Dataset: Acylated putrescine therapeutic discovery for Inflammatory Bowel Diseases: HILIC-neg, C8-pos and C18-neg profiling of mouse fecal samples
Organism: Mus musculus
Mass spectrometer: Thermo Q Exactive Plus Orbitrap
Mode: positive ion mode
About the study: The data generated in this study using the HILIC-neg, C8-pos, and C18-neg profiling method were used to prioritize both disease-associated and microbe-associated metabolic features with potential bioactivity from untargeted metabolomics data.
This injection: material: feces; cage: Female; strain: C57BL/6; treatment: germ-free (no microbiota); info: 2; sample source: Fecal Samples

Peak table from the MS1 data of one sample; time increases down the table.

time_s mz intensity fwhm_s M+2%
299 453.369 2.8e5 8 -
299 422.307 2.5e5 5 -
299 540.366 2.4e5 2 -
300 688.985 4.6e5 4 -
300 417.241 2.4e5 6 -
300 763.531 3.8e5 3 -
300 269.226 3.1e5 3 -
300 509.009 2.3e5 3 -
300 757.541 2.1e5 2 -
300 509.271 5.2e5 4 -
301 333.300 4.3e5 11 -
301 289.274 4.0e5 6 -
301 426.339 2.1e5 4 -
301 350.326 7.0e5 10 -
301 417.279 3.7e5 6 -
301 578.921 3.0e5 7 -
301 556.406 3.7e5 6 -
301 509.344 2.1e5 3 -
302 346.278 7.1e5 7 -
302 578.419 4.2e5 6 17
302 763.010 3.1e5 6 -
302 322.272 2.4e5 5 -
302 640.406 2.2e5 3 -
303 343.285 6.8e5 4 -
303 677.473 2.4e5 3 -
303 671.457 2.4e5 3 -
303 348.275 2.4e5 4 -
303 328.267 9.0e5 11 -
303 365.267 7.0e5 4 -
303 298.274 5.4e5 4 -
303 368.260 3.6e5 9 -
303 325.273 2.7e5 4 -
303 419.237 2.3e5 5 -
304 320.259 8.3e5 4 -
304 279.232 5.5e5 4 -
304 266.173 4.8e5 12 -
304 617.386 3.9e5 3 -
304 595.404 3.7e5 2 -
304 703.508 3.4e5 5 -
304 371.101 3.4e5 8 -
304 391.183 3.2e5 5 -
304 399.182 2.2e5 5 -
304 317.179 1.2e6 4 -
304 323.196 1.1e6 4 -
304 385.166 5.8e5 5 -
304 725.524 2.8e5 2 -
304 502.291 2.6e5 2 -
304 467.170 2.5e5 3 -
305 302.217 2.7e5 3 -
305 453.154 2.6e5 5 -
305 511.520 1.1e6 4 7
305 287.306 5.2e5 5 -
305 724.493 4.9e5 5 -
305 428.374 1.2e6 4 -
305 533.502 5.1e5 3 -
305 748.005 4.3e5 6 -
305 681.996 2.5e5 5 -
305 614.429 2.1e5 6 -
306 491.328 1.0e6 3 -
306 354.337 6.9e5 6 -
306 449.154 3.4e5 7 -
306 715.530 2.1e5 6 -
306 681.494 2.9e5 6 -
306 467.327 2.4e5 4 -
306 426.301 2.3e5 3 -
306 609.526 3.9e5 4 -
306 659.482 2.6e5 5 -
307 422.326 2.3e5 5 -
307 296.220 5.6e5 10 -
307 608.523 9.7e5 4 -
307 427.282 5.6e5 4 -
307 405.300 2.3e5 5 -
308 427.304 3.9e5 4 -
308 513.681 2.4e5 4 -
308 270.279 8.7e5 5 -
308 372.347 3.9e5 12 -
308 600.325 2.2e5 3 -
309 673.479 7.7e5 5 -
309 695.492 6.2e5 5 -
309 770.018 4.5e5 6 -
309 499.023 2.4e5 4 -
309 717.505 4.2e5 6 -
309 397.273 6.0e5 5 -
309 484.348 2.2e5 5 -
310 673.981 5.5e5 5 -
310 315.232 2.5e5 3 -
310 514.034 2.0e5 3 -
310 651.466 1.0e6 5 -
310 349.237 3.0e5 6 -
310 468.309 2.8e5 3 -
310 502.328 4.9e5 2 -
310 695.994 4.7e5 5 -
310 338.342 6.1e5 16 -
310 485.272 5.1e5 2 -
310 708.544 3.3e5 2 -
311 393.279 4.2e5 2 -
311 607.440 3.0e5 3 -
311 551.212 2.2e5 2 -
311 792.531 2.2e5 1 -
311 709.540 1.1e6 2 -
311 482.362 1.1e6 4 -
311 387.326 9.7e5 3 -
311 629.453 6.5e5 5 -
311 483.224 5.7e5 3 -
311 497.240 3.3e5 2 -
311 420.313 3.3e5 1 -
311 691.445 2.9e5 1 -
311 718.509 2.8e5 2 -
311 363.289 2.7e5 1 -
311 623.456 2.6e5 1 -
311 461.284 2.4e5 1 -
311 479.320 2.1e5 2 -
311 421.254 1.2e6 2 -
311 700.590 1.2e6 2 -
311 726.604 4.8e5 2 -
311 652.469 4.6e5 4 -
311 662.502 3.3e5 2 -
311 297.279 3.0e5 4 -
311 699.593 2.9e5 2 -
311 680.487 2.4e5 5 -
312 413.306 3.3e5 2 -
312 953.733 3.1e5 1 -
312 398.327 7.8e5 3 -
312 460.280 7.0e5 2 -
312 483.364 5.6e5 1 -
312 813.502 3.5e5 1 -
312 751.531 2.8e5 1 -
312 389.327 8.6e5 4 -
312 284.295 3.6e5 12 -
312 650.539 3.5e5 1 -
312 357.280 1.2e6 4 -
312 416.240 6.5e5 3 -
312 583.325 4.2e5 4 -
313 689.584 9.1e5 4 -
313 548.372 8.2e5 3 -
313 712.515 1.3e6 5 -
313 1029.794 5.9e5 2 -
313 332.261 1.0e6 2 -
314 1037.773 1.3e6 3 -
314 568.903 6.6e5 3 -
314 1043.789 1.3e6 5 -
315 637.306 1.3e6 4 -
315 289.274 8.2e5 3 -
315 685.029 1.2e6 3 -
315 655.336 1.1e6 5 -
315 709.511 8.4e5 3 -
316 640.442 9.3e5 5 -
316 259.254 5.9e5 4 -
316 669.548 1.0e6 3 -
316 689.584 5.1e5 3 -
317 605.405 9.7e5 2 -
317 348.340 9.9e5 2 -
317 370.244 1.3e6 10 -
317 452.395 8.3e5 2 -
317 282.279 1.3e6 6 -
318 389.326 7.7e5 5 -
318 700.590 7.0e5 3 -
318 728.604 5.6e5 3 -
318 480.316 5.2e5 4 -
318 414.322 3.8e5 5 -
318 387.327 1.0e6 4 -
318 677.552 8.6e5 3 -
318 483.225 6.2e5 3 -
318 799.039 4.2e5 4 -
318 397.273 3.8e5 3 -
319 421.254 1.0e6 4 -
319 726.605 9.0e5 3 -
319 489.355 4.6e5 2 -
319 502.374 4.1e5 30 -
319 458.348 3.8e5 5 -
319 518.705 5.7e5 2 -
319 303.289 4.2e5 4 -
319 497.240 2.9e5 2 -
319 680.988 8.1e5 5 -
319 771.530 7.0e5 2 -
319 725.015 5.3e5 4 -
319 455.268 4.5e5 2 -
320 566.349 9.7e5 6 -
320 634.453 2.5e5 8 -
320 441.253 6.1e5 3 -
320 372.311 3.4e5 11 -
320 640.441 2.2e5 2 -
320 702.500 7.1e5 5 -
320 540.448 3.2e5 3 -
320 769.042 2.9e5 2 -
320 356.287 2.4e5 8 -
320 737.610 1.1e6 3 -
320 680.487 9.2e5 5 -
320 423.289 7.2e5 2 -
320 447.270 5.0e5 4 -
321 413.343 5.8e5 3 -
321 383.296 4.3e5 3 -
321 379.257 3.1e5 2 -
321 533.029 2.8e5 2 -
321 724.513 6.5e5 4 -
321 547.705 3.8e5 2 -
321 474.344 3.4e5 2 -
321 592.365 3.4e5 3 -
321 1082.828 3.4e5 3 -
321 504.030 2.3e5 3 -
